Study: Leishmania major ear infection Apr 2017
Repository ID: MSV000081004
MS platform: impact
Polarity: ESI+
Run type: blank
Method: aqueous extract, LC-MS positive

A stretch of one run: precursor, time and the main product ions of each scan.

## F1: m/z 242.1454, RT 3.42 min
[
1. 75.0335:117
2. 77.0496:222
3. 79.0277:280
4. 93.0415:69
5. 107.0070:80
6. 115.0030:203
7. 116.0107:405
8. 118.9521:89
9. 124.0075:999
10. 125.0143:575
11. 126.0087:86
12. 131.0160:107
13. 132.0042:92
14. 133.0125:875
15. 134.0038:161
16. 134.9849:85
17. 136.9632:325
18. 141.0106:95
19. 150.9800:142
20. 152.9930:141
21. 154.9740:274
22. 155.0242:89
23. 163.0701:126
24. 168.9883:195
25. 171.0174:236
26. 171.0656:71
27. 172.0724:247
28. 172.9840:366
29. 180.0723:89
30. 181.0762:152
31. 186.9984:386
32. 190.9912:198
33. 205.0084:124
34. 219.1266:118
35. 228.1354:564
36. 237.0276:94
]

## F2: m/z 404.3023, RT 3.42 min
[
1. 77.0484:129
2. 79.0285:164
3. 124.0081:146
4. 133.0138:176
5. 137.0138:97
6. 153.0047:83
7. 154.0106:123
8. 155.0238:242
9. 157.0050:110
10. 162.0063:104
11. 168.9877:64
12. 171.0173:999
13. 172.0176:74
14. 172.9860:67
15. 178.0645:59
16. 183.0032:126
17. 186.9999:195
18. 202.0762:65
19. 226.9758:79
20. 228.9911:148
21. 230.9676:114
22. 232.9880:93
23. 244.9849:96
24. 247.0012:82
25. 248.9823:134
26. 258.1326:62
27. 305.1945:436
28. 305.6940:178
29. 306.1899:128
30. 314.1972:244
31. 314.6953:73
32. 363.2787:62
33. 382.2491:268
34. 382.7538:156
35. 383.2518:113
36. 391.2514:76
]

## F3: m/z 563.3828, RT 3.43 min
[
1. 77.0495:99
2. 79.0281:64
3. 125.0151:62
4. 137.0140:50
5. 146.0133:93
6. 152.9999:57
7. 154.0067:81
8. 155.0035:67
9. 155.0228:96
10. 162.0071:53
11. 171.0175:301
12. 175.9970:58
13. 183.0003:128
14. 202.0737:100
15. 203.0608:74
16. 228.9933:89
17. 230.9682:59
18. 244.9823:59
19. 247.0041:109
20. 248.9774:54
21. 249.1312:100
22. 258.1341:88
23. 305.1906:259
24. 305.6935:191
25. 306.1916:100
26. 314.1970:110
27. 314.6972:119
28. 315.1988:78
29. 334.1885:66
30. 382.2502:999
31. 382.7501:517
32. 383.2491:258
33. 383.7534:83
34. 391.2598:98
35. 495.2310:50
36. 563.3799:56
]

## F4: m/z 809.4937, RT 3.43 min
[
1. 84.0879:52
2. 86.1028:125
3. 180.9858:48
4. 184.0791:95
5. 208.9673:100
6. 210.9837:55
7. 214.9756:133
8. 226.9762:94
9. 228.9908:180
10. 230.9688:149
11. 232.9844:60
12. 244.9869:153
13. 246.9994:246
14. 248.9761:132
15. 262.9966:130
16. 293.1104:73
17. 327.1016:151
18. 341.1116:327
19. 345.1125:101
20. 359.1205:193
21. 402.2161:50
22. 419.2325:874
23. 420.2343:232
24. 421.2352:102
25. 437.2446:999
26. 438.2456:216
27. 439.2300:132
28. 447.2305:105
29. 455.2508:218
30. 456.2538:150
31. 458.2325:52
32. 465.2388:696
33. 466.2420:134
34. 467.2346:55
35. 763.4806:48
36. 764.4931:84
]

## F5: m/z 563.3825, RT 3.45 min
[
1. 77.0496:111
2. 79.0287:74
3. 125.0161:80
4. 146.0132:88
5. 153.0072:91
6. 154.0099:169
7. 155.0212:129
8. 162.0056:59
9. 171.0174:327
10. 175.9954:73
11. 183.0040:102
12. 186.9981:83
13. 202.0717:144
14. 203.0670:63
15. 210.0688:65
16. 228.9911:85
17. 230.9685:125
18. 246.9965:73
19. 248.9816:90
20. 249.1293:74
21. 258.1341:126
22. 259.1293:59
23. 262.9981:62
24. 296.1888:64
25. 305.1924:557
26. 305.6903:178
27. 306.1912:126
28. 314.1970:286
29. 314.7004:138
30. 327.0996:80
31. 382.2497:999
32. 382.7513:530
33. 383.2514:266
34. 383.7507:102
35. 391.2582:141
36. 391.7570:73
]

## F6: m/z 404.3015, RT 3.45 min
[
1. 77.0490:167
2. 79.0291:140
3. 116.0111:122
4. 124.0085:178
5. 125.0162:122
6. 133.0139:217
7. 137.0121:125
8. 146.0102:143
9. 153.0065:166
10. 154.0084:124
11. 154.9998:121
12. 155.0239:359
13. 157.0037:79
14. 162.0053:225
15. 171.0177:999
16. 173.0186:81
17. 183.0026:82
18. 186.9983:93
19. 214.9736:111
20. 230.9711:181
21. 232.9886:101
22. 244.9840:116
23. 247.0009:135
24. 248.9774:97
25. 258.1357:92
26. 262.9948:83
27. 288.9569:80
28. 305.1940:293
29. 305.6931:99
30. 306.1890:117
31. 314.1992:222
32. 314.7001:102
33. 382.2490:322
34. 382.7519:239
35. 383.2539:99
36. 391.2577:106
]

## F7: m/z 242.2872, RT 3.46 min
[
1. 75.0342:98
2. 77.0487:170
3. 79.0291:204
4. 105.9976:67
5. 107.0068:100
6. 115.0012:123
7. 116.0106:404
8. 118.9524:207
9. 124.0079:999
10. 125.0158:545
11. 126.0139:57
12. 133.0134:717
13. 134.0089:125
14. 136.9608:107
15. 140.0222:74
16. 150.9766:66
17. 152.9955:135
18. 154.9721:209
19. 155.0205:103
20. 163.0657:91
21. 168.9912:135
22. 171.0069:141
23. 172.0740:227
24. 172.9826:290
25. 173.0719:68
26. 181.0788:268
27. 186.9988:267
28. 188.9693:65
29. 190.9942:251
30. 205.0065:116
31. 219.1265:90
32. 228.1347:586
33. 229.1324:79
34. 237.0339:145
35. 237.1396:127
36. 242.2879:680
]

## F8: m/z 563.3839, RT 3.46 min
[
1. 77.0492:139
2. 79.0285:86
3. 124.0080:69
4. 125.0157:102
5. 137.0116:82
6. 146.0104:114
7. 147.0048:68
8. 153.0031:92
9. 154.0085:118
10. 154.9991:66
11. 155.0227:139
12. 162.0070:79
13. 171.0172:317
14. 172.0717:79
15. 175.9913:59
16. 183.0027:98
17. 202.0737:109
18. 203.0658:69
19. 210.0734:93
20. 214.9805:58
21. 228.9938:127
22. 230.9682:61
23. 244.9846:85
24. 247.0022:94
25. 248.9801:85
26. 249.1304:83
27. 258.1340:160
28. 305.1936:427
29. 305.6926:221
30. 306.1887:98
31. 314.1980:220
32. 314.6980:94
33. 382.2512:999
34. 382.7498:589
35. 383.2523:355
36. 391.2560:99
]

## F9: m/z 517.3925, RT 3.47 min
[
1. 81.0779:81
2. 86.1045:114
3. 104.1141:65
4. 109.1096:78
5. 171.0193:98
6. 179.0051:73
7. 183.0004:120
8. 184.9812:85
9. 194.9978:179
10. 196.9806:90
11. 197.0145:736
12. 198.9945:614
13. 199.9930:101
14. 210.9912:82
15. 213.0087:893
16. 214.0098:190
17. 214.9633:71
18. 214.9913:570
19. 215.0223:220
20. 215.9875:76
21. 216.9688:108
22. 217.0031:524
23. 229.0035:820
24. 230.0077:89
25. 231.0209:420
26. 232.0246:73
27. 232.9991:678
28. 233.9986:188
29. 234.9847:71
30. 247.0161:999
31. 248.0171:400
32. 248.9978:144
33. 295.1262:89
34. 419.2239:76
35. 437.2460:97
36. 517.3904:334
]

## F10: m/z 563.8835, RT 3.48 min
[
1. 77.0496:285
2. 79.0281:307
3. 125.0147:223
4. 133.0116:149
5. 137.0103:150
6. 146.0112:328
7. 153.0016:196
8. 154.0085:336
9. 155.0212:318
10. 162.0061:283
11. 171.0179:596
12. 175.9931:121
13. 181.0754:109
14. 183.0016:246
15. 186.9964:112
16. 193.0690:133
17. 202.0732:238
18. 210.0729:103
19. 228.9922:143
20. 230.9674:169
21. 232.9879:106
22. 244.9864:145
23. 248.9795:113
24. 249.1308:139
25. 258.1358:270
26. 262.9919:133
27. 305.1922:585
28. 305.6947:211
29. 306.1886:153
30. 314.1978:367
31. 314.7000:278
32. 382.2493:999
33. 382.7522:722
34. 383.2528:410
35. 383.7487:103
36. 391.2547:198
]

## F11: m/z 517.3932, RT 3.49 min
[
1. 77.0514:82
2. 86.1020:106
3. 169.0406:140
4. 171.0212:140
5. 179.0051:93
6. 182.9967:106
7. 194.9979:62
8. 196.9791:191
9. 197.0159:939
10. 198.0184:269
11. 198.9920:326
12. 199.9926:161
13. 213.0102:669
14. 214.0081:194
15. 214.9889:323
16. 215.0201:103
17. 215.9877:89
18. 217.0034:383
19. 218.0012:67
20. 229.0033:767
21. 230.0072:208
22. 231.0199:407
23. 232.9970:619
24. 233.0283:89
25. 234.0018:161
26. 235.0037:150
27. 239.0191:62
28. 247.0151:999
29. 248.0141:298
30. 248.9889:81
31. 249.0127:85
32. 295.1259:195
33. 309.1404:177
34. 383.2604:95
35. 515.3934:60
36. 517.3942:348
]

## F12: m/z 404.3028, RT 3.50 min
[
1. 77.0487:174
2. 79.0284:184
3. 124.0088:108
4. 125.0164:91
5. 133.0143:125
6. 137.0134:94
7. 146.0105:130
8. 153.0040:153
9. 154.0083:76
10. 155.0007:124
11. 155.0241:383
12. 157.0036:159
13. 171.0182:999
14. 172.0181:153
15. 173.0162:115
16. 175.9950:74
17. 183.0021:83
18. 186.9982:130
19. 226.9754:81
20. 228.9935:132
21. 230.9689:125
22. 244.9848:92
23. 247.0053:128
24. 251.1516:81
25. 258.1366:77
26. 283.1280:74
27. 296.1892:83
28. 305.1937:487
29. 305.6938:170
30. 306.1886:77
31. 314.1967:208
32. 314.7014:172
33. 382.2504:597
34. 382.7520:243
35. 383.2491:255
36. 383.7538:107
]

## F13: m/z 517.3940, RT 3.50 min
[
1. 83.0938:97
2. 104.1132:84
3. 169.0414:132
4. 171.0146:101
5. 178.9967:76
6. 180.9968:117
7. 183.0014:149
8. 194.9952:138
9. 196.9803:78
10. 197.0148:765
11. 198.0158:218
12. 198.9956:484
13. 210.9939:179
14. 211.9932:76
15. 213.0099:999
16. 214.0088:250
17. 214.9895:510
18. 215.0179:159
19. 215.9834:76
20. 217.0053:452
21. 223.0296:75
22. 229.0062:996
23. 230.0031:185
24. 230.9911:136
25. 231.0215:419
26. 232.9991:728
27. 234.0008:255
28. 235.0065:110
29. 247.0143:838
30. 248.0137:171
31. 249.9948:81
32. 309.1358:97
33. 329.1331:71
34. 381.0595:83
35. 515.3974:104
36. 517.3885:453
]

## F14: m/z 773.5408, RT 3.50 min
[
1. 86.1030:100
2. 91.0619:57
3. 121.0190:46
4. 137.0144:105
5. 139.0307:56
6. 153.0067:75
7. 154.0098:59
8. 155.0233:272
9. 156.0253:68
10. 157.0203:43
11. 171.0181:999
12. 172.0175:105
13. 173.0177:65
14. 177.0567:42
15. 178.0615:87
16. 184.0784:238
17. 189.0330:43
18. 234.1241:51
19. 247.0124:43
20. 251.1515:131
21. 299.1507:90
22. 363.2763:99
23. 364.2740:46
24. 382.2501:61
25. 411.2775:265
26. 412.2789:106
]

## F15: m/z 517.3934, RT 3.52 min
[
1. 164.9905:64
2. 169.0356:74
3. 171.0151:133
4. 179.0091:211
5. 180.9855:190
6. 183.0018:215
7. 184.0767:62
8. 195.0001:218
9. 196.9781:130
10. 197.0155:902
11. 198.0177:257
12. 198.9944:476
13. 202.0039:80
14. 210.9951:108
15. 213.0097:999
16. 214.0110:143
17. 214.9898:422
18. 215.0257:161
19. 217.0033:419
20. 217.0360:64
21. 218.0041:126
22. 219.0026:180
23. 223.0294:67
24. 229.0057:670
25. 230.0003:180
26. 231.0204:602
27. 232.0213:121
28. 233.0007:549
29. 233.9964:65
30. 234.9994:62
31. 247.0144:860
32. 248.0147:115
33. 248.9996:228
34. 295.1219:112
35. 309.1472:64
36. 517.3890:348
]

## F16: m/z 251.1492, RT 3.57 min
[
1. 75.0336:98
2. 79.0275:92
3. 83.0871:42
4. 93.0438:122
5. 94.0468:46
6. 115.0019:41
7. 116.9747:93
8. 124.0112:112
9. 125.0114:50
10. 126.0000:48
11. 131.9826:78
12. 133.0014:65
13. 134.0127:76
14. 134.9995:142
15. 137.0143:61
16. 140.0088:55
17. 140.9892:44
18. 144.0038:90
19. 153.0092:192
20. 154.9704:52
21. 155.0234:531
22. 157.0011:149
23. 161.0170:53
24. 171.0185:999
25. 172.0172:150
26. 172.9970:81
27. 173.0191:84
28. 183.0205:47
29. 184.9618:94
30. 189.0293:66
31. 204.9461:50
32. 228.1368:84
33. 237.1375:55
34. 245.9548:44
35. 249.0122:52
36. 251.1513:80
]

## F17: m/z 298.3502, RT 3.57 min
[
1. 77.0493:80
2. 84.9701:78
3. 107.0888:40
4. 114.0885:40
5. 153.0105:78
6. 155.0192:89
7. 156.0255:53
8. 167.0706:70
9. 171.0293:55
10. 185.0179:46
11. 186.0224:97
12. 186.0663:44
13. 187.0364:32
14. 188.9798:40
15. 191.0702:34
16. 194.9580:67
17. 195.0686:40
18. 219.0522:67
19. 228.2338:42
20. 228.9970:36
21. 229.1553:38
22. 230.9678:38
23. 254.2853:44
24. 266.9527:48
25. 267.0744:48
26. 298.3488:999
]

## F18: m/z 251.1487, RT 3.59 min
[
1. 77.0487:125
2. 79.0290:96
3. 90.9526:55
4. 93.0418:171
5. 95.0218:67
6. 116.0131:93
7. 116.9751:118
8. 118.9511:71
9. 118.9697:61
10. 118.9849:121
11. 119.0030:90
12. 123.0909:67
13. 123.9985:154
14. 125.0159:65
15. 131.9762:103
16. 133.0104:164
17. 133.0714:72
18. 135.0008:87
19. 137.0139:189
20. 138.0174:67
21. 140.0072:107
22. 142.0009:62
23. 143.0095:101
24. 153.0070:203
25. 155.0228:558
26. 157.0001:196
27. 166.9481:89
28. 169.0414:118
29. 171.0183:999
30. 172.0166:193
31. 173.0154:236
32. 173.9979:68
33. 175.9557:62
34. 184.9612:157
35. 186.9701:75
36. 249.0108:74
]

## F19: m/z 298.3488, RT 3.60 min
[
1. 79.0612:140
2. 85.1053:58
3. 91.0604:51
4. 93.0444:81
5. 105.0723:74
6. 106.0923:69
7. 114.0881:33
8. 116.9858:81
9. 118.0749:86
10. 158.1902:43
11. 161.0806:53
12. 171.0227:38
13. 172.0208:53
14. 172.9758:48
15. 186.2267:130
16. 186.9938:56
17. 187.0457:48
18. 190.9669:61
19. 198.2213:92
20. 198.9638:48
21. 205.0005:71
22. 210.9255:46
23. 215.0617:41
24. 244.9854:71
25. 258.1132:86
26. 264.1493:48
27. 266.9542:58
28. 273.1319:84
29. 281.1507:64
30. 298.3462:999
]

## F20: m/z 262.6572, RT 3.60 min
[
1. 77.0498:169
2. 79.0286:185
3. 102.0224:58
4. 106.0001:67
5. 107.0066:149
6. 115.0042:107
7. 116.0115:662
8. 118.9522:100
9. 124.0086:904
10. 125.0164:815
11. 126.0076:71
12. 132.0041:81
13. 133.0130:999
14. 134.0115:127
15. 134.9860:74
16. 136.9630:181
17. 141.0090:61
18. 150.9781:93
19. 153.0075:59
20. 154.9738:161
21. 155.0233:87
22. 163.0677:95
23. 168.9884:140
24. 171.0145:252
25. 172.0733:257
26. 172.9824:344
27. 181.0783:102
28. 186.9990:260
29. 190.9938:136
30. 205.0080:120
31. 219.1296:100
32. 228.1339:534
33. 237.0327:140
34. 237.1380:147
35. 251.0455:185
36. 255.0453:66
]

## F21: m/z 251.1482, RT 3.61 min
[
1. 75.0354:83
2. 79.0276:65
3. 93.0440:206
4. 93.9613:53
5. 95.0217:67
6. 111.0554:60
7. 113.9692:140
8. 116.9834:158
9. 118.0099:47
10. 118.9858:71
11. 131.0043:111
12. 132.9885:62
13. 133.0095:61
14. 135.0006:75
15. 136.0079:81
16. 137.0112:177
17. 140.9938:93
18. 142.9852:46
19. 153.0074:166
20. 154.0053:69
21. 154.9691:61
22. 154.9882:75
23. 155.0249:459
24. 156.0222:114
25. 157.0036:183
26. 157.0243:63
27. 169.0370:141
28. 171.0185:999
29. 172.0213:143
30. 173.0139:114
31. 175.0177:75
32. 182.9780:47
33. 186.9975:110
34. 189.0240:102
35. 216.9341:44
36. 244.9631:151
]

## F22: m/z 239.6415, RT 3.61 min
[
1. 77.0505:540
2. 79.0284:307
3. 93.0438:297
4. 113.0316:136
5. 115.0030:374
6. 116.0117:536
7. 116.9743:123
8. 118.9516:205
9. 120.9696:128
10. 124.0085:999
11. 125.0136:986
12. 132.0037:192
13. 133.0123:997
14. 134.0035:369
15. 136.9624:279
16. 140.0209:120
17. 145.0489:125
18. 150.9850:120
19. 152.9966:305
20. 154.9700:428
21. 155.0235:259
22. 157.0007:125
23. 163.0662:159
24. 168.9857:315
25. 171.0131:287
26. 172.0161:141
27. 172.0704:328
28. 172.9837:307
29. 181.0809:123
30. 186.9988:397
31. 190.9946:182
32. 205.0100:149
33. 219.1321:120
34. 225.0033:123
35. 228.1341:338
36. 237.1395:143
]

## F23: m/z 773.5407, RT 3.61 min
[
1. 86.1043:100
2. 91.0631:51
3. 93.0436:44
4. 137.0129:126
5. 139.0301:86
6. 153.0075:130
7. 155.0249:246
8. 157.0034:46
9. 171.0191:999
10. 172.0170:103
11. 173.0172:63
12. 177.0522:46
13. 178.0607:62
14. 184.0802:135
15. 251.1543:142
16. 267.1467:74
17. 299.1510:56
18. 363.2742:116
19. 382.2474:83
20. 383.2472:45
21. 411.2766:168
22. 412.2777:45
]

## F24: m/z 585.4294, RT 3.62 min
[
1. 86.1023:70
2. 91.0604:52
3. 126.0569:74
4. 136.0673:68
5. 155.0190:48
6. 168.0462:46
7. 171.0227:83
8. 178.0587:189
9. 179.0535:84
10. 195.0000:52
11. 197.0134:91
12. 198.0143:52
13. 198.9940:93
14. 213.0123:104
15. 214.9874:48
16. 217.0050:134
17. 229.0071:115
18. 231.0169:92
19. 231.0698:47
20. 232.9990:116
21. 234.1234:157
22. 283.1685:170
23. 327.1019:50
24. 341.1133:46
25. 395.2908:999
26. 396.2924:377
27. 397.2919:110
28. 406.7558:47
29. 455.2596:171
30. 471.3007:59
31. 473.2898:49
32. 567.4260:51
33. 569.4002:87
34. 583.3978:240
35. 583.9029:171
36. 585.4346:278
]

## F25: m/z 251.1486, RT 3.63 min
[
1. 75.0339:75
2. 77.0505:62
3. 81.9991:52
4. 95.0238:53
5. 116.9756:154
6. 119.0032:55
7. 124.0099:64
8. 125.9918:61
9. 131.0045:67
10. 131.9813:62
11. 132.9846:42
12. 133.0098:65
13. 134.9845:58
14. 137.0124:88
15. 138.9941:78
16. 140.9894:70
17. 149.0158:105
18. 153.0080:171
19. 155.0243:390
20. 156.0284:90
21. 157.0030:92
22. 158.0058:43
23. 166.9500:55
24. 171.0174:999
25. 172.0176:93
26. 172.9930:56
27. 184.9650:72
28. 189.0379:44
29. 191.0613:47
30. 202.9734:44
31. 244.9647:58
]

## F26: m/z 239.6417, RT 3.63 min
[
1. 75.0342:86
2. 77.0472:284
3. 79.0281:226
4. 93.0438:101
5. 107.0064:69
6. 115.0046:162
7. 116.0096:494
8. 118.9488:72
9. 124.0081:999
10. 124.1218:92
11. 125.0164:816
12. 131.0138:97
13. 132.0057:111
14. 133.0127:859
15. 134.9861:92
16. 136.9613:146
17. 141.0140:104
18. 145.0305:79
19. 152.9932:74
20. 154.9713:334
21. 155.0248:122
22. 163.0676:150
23. 168.9875:173
24. 171.0175:395
25. 172.0705:191
26. 172.9836:233
27. 180.0697:101
28. 185.0210:81
29. 186.9971:242
30. 190.9911:221
31. 205.0112:157
32. 219.0204:69
33. 219.1324:104
34. 228.1360:198
35. 237.0331:131
36. 237.1391:139
]

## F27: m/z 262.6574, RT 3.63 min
[
1. 77.0494:244
2. 79.0286:137
3. 93.0434:96
4. 107.0073:75
5. 115.0019:77
6. 116.0103:462
7. 118.9538:163
8. 124.0087:790
9. 125.0149:610
10. 132.0051:84
11. 132.9677:67
12. 133.0134:999
13. 134.0025:85
14. 134.9852:67
15. 136.9629:127
16. 150.9773:107
17. 152.9926:151
18. 154.9731:203
19. 155.0226:100
20. 163.0673:122
21. 168.9890:140
22. 171.0075:197
23. 172.0723:375
24. 172.9823:235
25. 173.0743:87
26. 186.9998:212
27. 190.9953:126
28. 205.0074:84
29. 219.1294:177
30. 228.1345:814
31. 229.1318:85
32. 237.0319:105
33. 237.1410:84
34. 244.9873:81
35. 251.0458:66
36. 255.0417:67
]

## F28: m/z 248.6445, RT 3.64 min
[
1. 79.0254:66
2. 93.0430:166
3. 94.0754:61
4. 107.0071:54
5. 114.9922:63
6. 115.0052:54
7. 116.9885:70
8. 124.0072:182
9. 124.0920:86
10. 125.0151:119
11. 125.0966:52
12. 133.0025:131
13. 133.9995:56
14. 135.0015:194
15. 137.0138:105
16. 140.0086:52
17. 149.9943:54
18. 152.9320:56
19. 153.0049:131
20. 154.9792:61
21. 155.0228:287
22. 157.0040:105
23. 171.0177:999
24. 172.0206:70
25. 172.9933:94
26. 182.9816:122
27. 187.9366:56
28. 189.0054:59
29. 194.0387:56
30. 211.9401:58
31. 215.0054:63
32. 229.8341:70
33. 237.0151:68
34. 240.9624:58
35. 245.9428:56
36. 246.9272:59
]

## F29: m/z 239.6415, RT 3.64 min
[
1. 77.0498:127
2. 79.0276:256
3. 93.0422:151
4. 100.9465:99
5. 102.0242:202
6. 111.0510:101
7. 115.0035:202
8. 116.0112:279
9. 117.0776:91
10. 123.0018:200
11. 124.0090:740
12. 125.0163:381
13. 126.0178:139
14. 131.0171:153
15. 132.0054:186
16. 132.9697:153
17. 133.0126:999
18. 134.9839:147
19. 136.9618:155
20. 150.9799:87
21. 152.9914:165
22. 154.9745:117
23. 155.0242:97
24. 168.9879:331
25. 171.0189:539
26. 172.0708:377
27. 172.9841:325
28. 180.0754:93
29. 181.0775:385
30. 186.9987:309
31. 190.9926:123
32. 205.0063:250
33. 206.9794:95
34. 212.9587:121
35. 228.1341:369
36. 237.0328:119
]

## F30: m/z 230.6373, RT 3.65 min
[
1. 77.0494:152
2. 78.0500:170
3. 79.0281:147
4. 80.0225:203
5. 91.0621:157
6. 116.0136:226
7. 118.9523:258
8. 123.0170:212
9. 124.0082:999
10. 125.0143:561
11. 131.0173:170
12. 133.0122:819
13. 134.0036:147
14. 136.9634:221
15. 137.0160:170
16. 140.0195:143
17. 152.0423:166
18. 154.0673:147
19. 154.9687:433
20. 155.0275:281
21. 162.0614:157
22. 163.0677:212
23. 163.1467:203
24. 168.9922:249
25. 171.0159:424
26. 172.9842:281
27. 173.9822:189
28. 181.0738:249
29. 186.9990:585
30. 205.0053:483
31. 210.1284:138
32. 210.9980:138
33. 215.0112:147
34. 228.1351:341
35. 228.9736:138
36. 229.1308:170
]

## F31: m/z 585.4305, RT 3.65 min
[
1. 127.0651:53
2. 136.0694:65
3. 155.0231:71
4. 171.0187:83
5. 171.0438:43
6. 177.0566:43
7. 178.0603:112
8. 184.0462:44
9. 184.0790:62
10. 197.0148:57
11. 213.0095:123
12. 214.9880:43
13. 217.0036:76
14. 229.0068:87
15. 231.0154:58
16. 234.1200:58
17. 245.0293:52
18. 247.0118:105
19. 283.1662:90
20. 284.1727:51
21. 311.1755:52
22. 382.7558:53
23. 395.2926:999
24. 396.2946:484
25. 397.2890:126
26. 455.2614:40
27. 456.2697:44
28. 471.2870:83
29. 554.3660:42
30. 567.4174:92
31. 583.3936:97
32. 583.9030:105
33. 585.4292:90
]

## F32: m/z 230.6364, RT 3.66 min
[
1. 75.0333:143
2. 77.0495:379
3. 79.0322:176
4. 95.0584:109
5. 108.0201:199
6. 109.1036:113
7. 116.0131:886
8. 117.0113:274
9. 118.9568:195
10. 122.9990:169
11. 123.0190:154
12. 124.0073:999
13. 125.0142:533
14. 126.0152:146
15. 127.8719:143
16. 133.0128:447
17. 134.0059:195
18. 134.9852:289
19. 136.9623:143
20. 137.0131:237
21. 145.0303:128
22. 150.9781:184
23. 151.9791:120
24. 153.0019:128
25. 154.0371:143
26. 154.9724:747
27. 155.0227:158
28. 168.9917:255
29. 171.0182:646
30. 172.0738:811
31. 172.9827:267
32. 180.0689:120
33. 186.9981:466
34. 188.0027:176
35. 204.9999:113
36. 228.1329:541
]

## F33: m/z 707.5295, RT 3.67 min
[
1. 95.0899:126
2. 104.1132:129
3. 155.0253:116
4. 180.9845:142
5. 184.0763:599
6. 195.0046:157
7. 197.0146:813
8. 198.0150:218
9. 198.9946:332
10. 199.9934:165
11. 213.0110:546
12. 214.9894:253
13. 215.0228:192
14. 217.0053:491
15. 218.0042:154
16. 229.0060:472
17. 231.0186:344
18. 232.9997:482
19. 240.9877:218
20. 247.0163:681
21. 248.0162:170
22. 249.0174:177
23. 254.9656:121
24. 255.0048:302
25. 256.9789:119
26. 258.9985:183
27. 270.9980:145
28. 273.0124:119
29. 274.9940:170
30. 311.1234:148
31. 382.2480:200
32. 382.7552:192
33. 517.3930:999
34. 518.4000:449
35. 519.3924:199
36. 690.5154:121
]

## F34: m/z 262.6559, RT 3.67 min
[
1. 77.0491:275
2. 79.0281:180
3. 93.0425:112
4. 115.0034:189
5. 116.0115:580
6. 118.9529:83
7. 124.0091:832
8. 125.0153:618
9. 126.0131:96
10. 132.0055:125
11. 133.0132:999
12. 134.0099:130
13. 134.9849:84
14. 136.9633:113
15. 150.9752:73
16. 152.9946:115
17. 154.9724:258
18. 155.0228:125
19. 163.0664:55
20. 168.9886:172
21. 171.0088:151
22. 172.0731:243
23. 172.9830:259
24. 181.0761:98
25. 186.9994:406
26. 190.9919:148
27. 205.0093:124
28. 219.1285:72
29. 227.0128:64
30. 228.1334:400
31. 229.1359:107
32. 237.0302:120
33. 237.1385:140
34. 251.0477:100
35. 253.0299:63
36. 255.0439:58
]

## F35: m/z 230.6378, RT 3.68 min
[
1. 77.0427:102
2. 79.0272:292
3. 91.0649:197
4. 93.0428:197
5. 95.0574:99
6. 102.9781:95
7. 114.9767:102
8. 115.0016:143
9. 118.9510:92
10. 123.1532:109
11. 124.0057:999
12. 125.0138:360
13. 126.0028:129
14. 132.9792:99
15. 133.0119:601
16. 134.0010:323
17. 154.0612:119
18. 154.9747:190
19. 155.0243:156
20. 163.0669:184
21. 166.0558:112
22. 168.9888:136
23. 171.0190:523
24. 172.0747:333
25. 172.9854:231
26. 186.9700:119
27. 186.9962:326
28. 194.9480:119
29. 195.9952:92
30. 205.0010:150
31. 212.9595:170
32. 212.9786:166
33. 221.0054:102
34. 228.1391:139
35. 228.9890:139
36. 229.1312:146
]

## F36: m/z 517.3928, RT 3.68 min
[
1. 169.0409:91
2. 171.0161:80
3. 179.0081:80
4. 180.9859:72
5. 183.0012:225
6. 195.0000:152
7. 196.9751:90
8. 197.0151:940
9. 198.0173:174
10. 198.9932:387
11. 199.9988:75
12. 201.0138:55
13. 210.9945:132
14. 213.0098:900
15. 214.0104:173
16. 214.9893:476
17. 215.9868:76
18. 217.0047:505
19. 218.0052:58
20. 218.9853:41
21. 229.0043:716
22. 230.0046:142
23. 231.0201:537
24. 232.0194:68
25. 232.9983:582
26. 233.9984:133
27. 234.9969:84
28. 247.0148:999
29. 248.0186:150
30. 249.0110:170
31. 295.1214:53
32. 469.2083:47
33. 515.3830:51
34. 517.3914:207
]

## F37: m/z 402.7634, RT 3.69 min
[
1. 77.0488:137
2. 79.0285:95
3. 93.0432:112
4. 124.0081:177
5. 125.0166:151
6. 133.0136:147
7. 134.9830:76
8. 137.0112:132
9. 153.0043:210
10. 154.0075:107
11. 155.0004:122
12. 155.0229:434
13. 157.0038:102
14. 162.0079:189
15. 171.0178:999
16. 172.0217:100
17. 172.9831:87
18. 183.0021:114
19. 186.9974:168
20. 202.0722:73
21. 226.9740:91
22. 228.9932:166
23. 230.9703:117
24. 232.9855:72
25. 244.9845:123
26. 247.0028:134
27. 248.9788:177
28. 251.1518:76
29. 258.1328:82
30. 288.9579:83
31. 305.1922:396
32. 305.6917:173
33. 306.1969:71
34. 314.1945:223
35. 382.2479:187
36. 382.7507:160
]

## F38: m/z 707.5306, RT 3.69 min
[
1. 86.1044:228
2. 159.1238:103
3. 183.0032:132
4. 184.0773:385
5. 194.9994:150
6. 197.0160:840
7. 198.0109:97
8. 198.9948:416
9. 199.9985:117
10. 213.0095:651
11. 214.9941:318
12. 217.0028:487
13. 218.0046:145
14. 229.0054:603
15. 230.0045:153
16. 231.0185:679
17. 232.0137:103
18. 232.9980:395
19. 233.9995:130
20. 240.9859:195
21. 241.9827:104
22. 247.0149:999
23. 248.0126:130
24. 254.9641:179
25. 256.0012:113
26. 256.9803:280
27. 258.9969:280
28. 270.9954:149
29. 271.9966:104
30. 273.0095:200
31. 274.9943:152
32. 295.1220:143
33. 367.1255:95
34. 517.3928:856
35. 518.3955:344
36. 519.3967:129
]

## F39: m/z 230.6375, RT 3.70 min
[
1. 77.0517:206
2. 81.0087:96
3. 86.9586:141
4. 100.0612:114
5. 102.0233:99
6. 103.0595:108
7. 109.0703:102
8. 117.0142:102
9. 117.9529:114
10. 124.0078:999
11. 124.9977:144
12. 125.0170:161
13. 126.9945:114
14. 132.0097:120
15. 133.0109:413
16. 134.0094:114
17. 136.9630:347
18. 153.0094:176
19. 154.9695:224
20. 155.0254:401
21. 158.9870:120
22. 163.0704:144
23. 168.9883:147
24. 169.0511:96
25. 171.0188:589
26. 172.0193:176
27. 172.0742:105
28. 172.9813:239
29. 174.0711:108
30. 187.0047:147
31. 189.1175:114
32. 190.9925:233
33. 203.0307:120
34. 209.0063:108
35. 226.9784:117
36. 228.1312:96
]

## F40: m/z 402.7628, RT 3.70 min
[
1. 75.0337:76
2. 77.0485:147
3. 79.0275:159
4. 124.0075:75
5. 125.0141:96
6. 133.0125:109
7. 137.0114:140
8. 146.0123:140
9. 153.0081:195
10. 154.0083:137
11. 155.0242:313
12. 157.0023:73
13. 162.0079:157
14. 168.9878:95
15. 171.0185:999
16. 172.0174:87
17. 183.0006:80
18. 186.9973:120
19. 213.0100:90
20. 228.9945:105
21. 230.9727:126
22. 232.9855:71
23. 244.9846:118
24. 247.0043:113
25. 248.9802:181
26. 262.9952:105
27. 288.9549:87
28. 305.1919:396
29. 305.6943:134
30. 314.1974:159
31. 314.6972:91
32. 363.2772:79
33. 382.2514:362
34. 382.7513:180
35. 383.2474:95
36. 391.7606:73
]
